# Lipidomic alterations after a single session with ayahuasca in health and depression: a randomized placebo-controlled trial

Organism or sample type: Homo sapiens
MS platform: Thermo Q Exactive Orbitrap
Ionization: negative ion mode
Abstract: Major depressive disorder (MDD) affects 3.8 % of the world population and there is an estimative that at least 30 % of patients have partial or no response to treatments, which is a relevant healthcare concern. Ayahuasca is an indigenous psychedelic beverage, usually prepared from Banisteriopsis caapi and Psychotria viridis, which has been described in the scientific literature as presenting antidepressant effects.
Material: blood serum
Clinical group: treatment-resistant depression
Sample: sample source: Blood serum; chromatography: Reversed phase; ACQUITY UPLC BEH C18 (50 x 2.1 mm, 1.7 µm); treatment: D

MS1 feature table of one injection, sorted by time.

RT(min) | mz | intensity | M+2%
1.12 | 769.336 | 3.8e5 | 38
1.12 | 158.061 | 1.5e5 | -
1.14 | 796.355 | 6.0e5 | 18
1.14 | 246.075 | 4.4e5 | -
1.14 | 146.960 | 1.7e5 | -
1.14 | 188.046 | 1.5e5 | -
1.14 | 304.052 | 1.1e5 | -
1.14 | 319.034 | 1.0e5 | -
1.14 | 141.007 | 1.0e5 | -
1.15 | 519.223 | 4.7e5 | -
1.15 | 491.228 | 2.3e5 | -
1.15 | 215.065 | 1.7e5 | -
1.15 | 226.075 | 1.4e5 | -
1.15 | 249.049 | 1.4e5 | -
1.15 | 248.080 | 1.3e5 | -
1.15 | 147.045 | 1.2e5 | -
1.15 | 237.950 | 1.2e5 | -
1.15 | 271.228 | 1.1e5 | -
1.15 | 173.018 | 9.6e4 | -
1.16 | 170.043 | 5.8e5 | -
1.16 | 294.093 | 1.6e5 | -
1.16 | 125.900 | 1.3e5 | -
1.17 | 172.965 | 1.1e5 | -
1.17 | 293.212 | 9.8e4 | -
1.18 | 234.976 | 1.6e5 | -
1.18 | 186.038 | 1.2e5 | -
1.20 | 196.059 | 5.0e5 | -
1.20 | 835.391 | 4.4e5 | -
1.20 | 278.000 | 3.3e5 | -
1.20 | 197.155 | 2.1e5 | -
1.20 | 131.082 | 1.4e5 | -
1.20 | 838.364 | 1.3e5 | -
1.20 | 205.017 | 1.0e5 | -
1.20 | 199.033 | 9.7e4 | -
1.21 | 174.088 | 1.4e5 | -
1.21 | 162.020 | 1.3e5 | -
1.21 | 407.187 | 1.2e5 | -
1.21 | 309.068 | 1.0e5 | -
1.21 | 183.033 | 1.0e5 | -
1.22 | 127.051 | 2.5e5 | -
